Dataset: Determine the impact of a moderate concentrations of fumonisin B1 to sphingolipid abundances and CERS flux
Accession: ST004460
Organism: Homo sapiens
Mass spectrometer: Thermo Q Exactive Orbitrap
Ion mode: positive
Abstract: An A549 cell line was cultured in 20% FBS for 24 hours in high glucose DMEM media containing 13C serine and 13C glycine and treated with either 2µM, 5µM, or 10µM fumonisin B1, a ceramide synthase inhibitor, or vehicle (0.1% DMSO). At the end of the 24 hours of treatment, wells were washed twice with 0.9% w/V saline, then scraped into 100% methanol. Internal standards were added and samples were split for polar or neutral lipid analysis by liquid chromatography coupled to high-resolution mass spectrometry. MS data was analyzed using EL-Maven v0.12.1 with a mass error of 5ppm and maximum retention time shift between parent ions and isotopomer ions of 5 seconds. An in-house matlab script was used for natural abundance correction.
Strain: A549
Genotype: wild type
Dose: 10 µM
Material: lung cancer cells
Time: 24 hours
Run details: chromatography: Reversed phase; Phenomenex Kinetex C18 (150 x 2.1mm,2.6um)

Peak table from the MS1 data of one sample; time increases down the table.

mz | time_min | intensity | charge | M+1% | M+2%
1463.062 | 16.75 | 2.1e5 | - | - | -
928.825 | 16.76 | 7.1e5 | - | - | -
932.777 | 16.76 | 3.4e5 | 1 | 35 | -
1467.014 | 16.76 | 2.4e5 | 1 | 46 | -
661.532 | 16.77 | 1.7e5 | 1 | 62 | -
604.539 | 16.78 | 3.1e5 | - | - | -
1264.177 | 16.78 | 2.3e5 | - | - | -
892.834 | 16.78 | 2.1e5 | - | - | -
906.814 | 16.78 | 1.8e5 | 1 | 74 | -
955.774 | 16.79 | 6.6e5 | - | - | -
952.825 | 16.80 | 1.3e6 | - | - | -
897.732 | 16.80 | 6.4e5 | - | - | -
1461.055 | 16.80 | 5.1e5 | 1 | 95 | -
969.837 | 16.81 | 3.2e5 | 1 | 71 | -
1263.174 | 16.81 | 2.8e5 | - | - | -
578.523 | 16.82 | 5.1e5 | 1 | 17 | -
1466.010 | 16.82 | 2.5e5 | - | - | -
956.777 | 16.83 | 5.0e5 | 1 | 35 | -
971.749 | 16.83 | 2.2e5 | 1 | 74 | -
953.828 | 16.84 | 3.4e5 | - | - | -
713.649 | 16.84 | 1.5e5 | - | - | -
902.758 | 16.86 | 3.4e5 | - | - | -
371.358 | 16.88 | 2.5e5 | - | - | -
1427.995 | 16.89 | 1.3e6 | 1 | 83 | 42
1406.014 | 16.89 | 7.2e5 | 1 | 85 | 42
903.762 | 16.89 | 2.6e5 | 1 | 31 | -
1100.620 | 16.89 | 2.3e5 | 1 | 30 | -
1471.959 | 16.89 | 2.3e5 | 1 | 89 | 48
900.803 | 16.89 | 1.2e6 | 1 | 64 | -
1449.978 | 16.89 | 3.9e5 | 1 | 90 | 51
712.646 | 16.89 | 3.3e5 | - | - | -
1116.644 | 16.89 | 2.1e5 | 1 | 45 | -
1313.190 | 16.89 | 1.5e5 | - | - | -
1099.617 | 16.91 | 3.5e5 | - | - | -
965.837 | 16.92 | 2.2e5 | 1 | 36 | -
905.758 | 16.93 | 2.0e5 | 1 | 64 | -
1314.193 | 16.93 | 1.9e5 | - | - | -
1499.071 | 16.94 | 2.7e5 | 1 | 94 | -
1030.882 | 16.94 | 1.6e5 | - | - | -
612.593 | 16.94 | 1.5e5 | 1 | 47 | -
1016.955 | 16.94 | 1.5e5 | - | - | -
696.578 | 16.95 | 8.9e5 | 1 | 25 | -
721.670 | 16.95 | 1.6e5 | - | - | -
695.574 | 16.97 | 1.7e6 | - | - | -
711.548 | 16.98 | 2.7e5 | - | - | -
964.834 | 16.99 | 2.4e5 | - | - | -
720.666 | 17.00 | 2.9e5 | - | - | -
725.621 | 17.02 | 1.5e5 | - | - | -
1004.866 | 17.03 | 2.6e5 | - | - | -
910.776 | 17.04 | 2.2e5 | - | - | -
884.770 | 17.04 | 2.0e5 | 1 | 52 | -
550.593 | 17.05 | 2.1e5 | 1 | 45 | -
703.622 | 17.07 | 2.5e5 | 1 | 49 | -
835.759 | 17.08 | 4.2e5 | - | - | -
698.667 | 17.09 | 3.7e5 | 1 | 45 | -
908.772 | 17.10 | 1.1e6 | 1 | 61 | -
947.790 | 17.10 | 1.0e6 | 1 | 36 | -
932.856 | 17.10 | 2.9e5 | - | - | -
663.629 | 17.10 | 2.7e5 | 1 | 55 | -
1027.853 | 17.10 | 1.8e5 | - | - | -
913.727 | 17.10 | 1.6e5 | - | - | -
883.795 | 17.11 | 1.8e5 | - | - | -
1452.066 | 17.12 | 1.6e5 | - | - | -
930.850 | 17.13 | 1.1e6 | 1 | 66 | -
834.756 | 17.13 | 7.4e5 | - | - | -
1454.011 | 17.13 | 5.5e5 | 1 | 90 | -
1432.029 | 17.13 | 3.1e5 | 1 | 83 | -
1475.993 | 17.13 | 2.0e5 | 1 | 95 | 49
1572.431 | 17.14 | 1.8e5 | - | - | -
935.808 | 17.14 | 1.5e5 | - | - | -
946.787 | 17.15 | 1.6e6 | - | - | -
882.735 | 17.15 | 1.3e6 | 1 | 68 | 23
1449.056 | 17.15 | 1.1e6 | 1 | 93 | 45
1573.432 | 17.15 | 3.3e5 | - | - | -
1575.431 | 17.15 | 3.2e5 | 1 | 71 | -
887.690 | 17.16 | 3.6e5 | 1 | 67 | 23
928.774 | 17.16 | 3.0e5 | 1 | 60 | 28
951.742 | 17.16 | 2.3e5 | 1 | 65 | -
808.776 | 17.16 | 1.6e5 | - | - | -
778.745 | 17.18 | 1.6e5 | - | - | -
882.792 | 17.20 | 3.0e5 | - | - | -
1574.432 | 17.21 | 3.7e5 | - | - | -
725.686 | 17.21 | 2.5e5 | 1 | 35 | -
1577.427 | 17.21 | 1.7e5 | 1 | 66 | -
689.645 | 17.22 | 2.4e5 | - | - | -
729.638 | 17.23 | 3.1e5 | 1 | 54 | -
724.682 | 17.23 | 4.9e5 | - | - | -
839.790 | 17.24 | 3.9e5 | - | - | -
981.869 | 17.24 | 3.2e5 | - | - | -
1001.758 | 17.24 | 2.9e5 | 1 | 69 | -
922.787 | 17.25 | 1.7e6 | - | - | -
972.802 | 17.25 | 1.9e5 | - | - | -
999.813 | 17.25 | 1.7e5 | - | - | -
952.776 | 17.29 | 2.2e5 | 2 | 120 | -
942.850 | 17.29 | 1.8e5 | 1 | 67 | -
838.787 | 17.30 | 5.4e5 | - | - | -
927.743 | 17.30 | 2.3e5 | 1 | 66 | -
790.839 | 17.30 | 1.7e5 | 1 | 63 | -
923.791 | 17.30 | 9.1e5 | 1 | 36 | -
864.803 | 17.33 | 5.0e5 | 1 | 72 | -
980.866 | 17.33 | 4.3e5 | - | - | -
371.163 | 17.33 | 2.2e5 | - | - | -
797.743 | 17.40 | 1.9e6 | 1 | 28 | -
801.695 | 17.40 | 6.1e5 | 1 | 53 | -
1477.079 | 17.40 | 3.6e5 | 1 | 38 | -
1459.048 | 17.40 | 2.2e5 | 1 | 56 | -
935.885 | 17.40 | 2.1e5 | - | - | -
915.822 | 17.40 | 1.6e5 | - | - | -
1480.027 | 17.41 | 4.0e5 | 1 | 106 | -
551.504 | 17.43 | 2.4e5 | - | - | -
1475.072 | 17.44 | 8.3e5 | 1 | 95 | -
523.473 | 17.44 | 3.8e5 | 1 | 33 | -
1458.045 | 17.44 | 2.3e5 | - | - | -
1502.009 | 17.44 | 1.7e5 | 1 | 89 | 47
533.530 | 17.44 | 1.6e5 | - | - | -
971.791 | 17.44 | 3.0e5 | - | - | -
914.819 | 17.44 | 2.8e5 | - | - | -
874.778 | 17.44 | 1.8e5 | 1 | 27 | -
872.772 | 17.48 | 8.8e5 | 1 | 67 | -
934.881 | 17.49 | 3.0e5 | - | - | -
953.838 | 17.51 | 4.5e5 | - | - | -
970.788 | 17.51 | 4.4e5 | - | - | -
1002.850 | 17.51 | 2.2e5 | 1 | 69 | -
822.756 | 17.51 | 1.6e5 | - | - | -
877.727 | 17.52 | 1.6e5 | - | - | -
907.774 | 17.53 | 4.5e5 | - | - | -
755.653 | 17.54 | 1.6e5 | - | - | -
750.698 | 17.55 | 2.6e5 | 1 | 53 | 15
934.787 | 17.56 | 2.6e5 | - | - | -
737.564 | 17.57 | 1.9e5 | - | - | -
717.639 | 17.58 | 9.7e5 | 1 | 27 | -
721.590 | 17.59 | 8.5e5 | 1 | 58 | 14
671.575 | 17.59 | 2.4e5 | 1 | 54 | -
736.648 | 17.62 | 1.2e6 | 1 | 49 | 14
486.457 | 17.62 | 8.4e5 | 1 | 29 | 6
500.473 | 17.62 | 2.8e5 | 1 | 34 | -
666.619 | 17.62 | 2.8e5 | 1 | 48 | 11
730.687 | 17.62 | 1.6e5 | - | - | -
752.622 | 17.65 | 2.8e5 | - | - | -
325.126 | 17.73 | 2.9e5 | - | - | -
627.537 | 17.85 | 1.9e5 | 1 | 42 | -
984.562 | 17.86 | 2.8e5 | 1 | 51 | -
439.886 | 17.98 | 1.9e5 | - | - | -
440.863 | 18.21 | 2.8e5 | - | - | -
374.917 | 18.45 | 2.2e5 | - | - | -
594.846 | 18.52 | 1.9e5 | - | - | -
572.864 | 18.60 | 1.8e5 | - | - | -
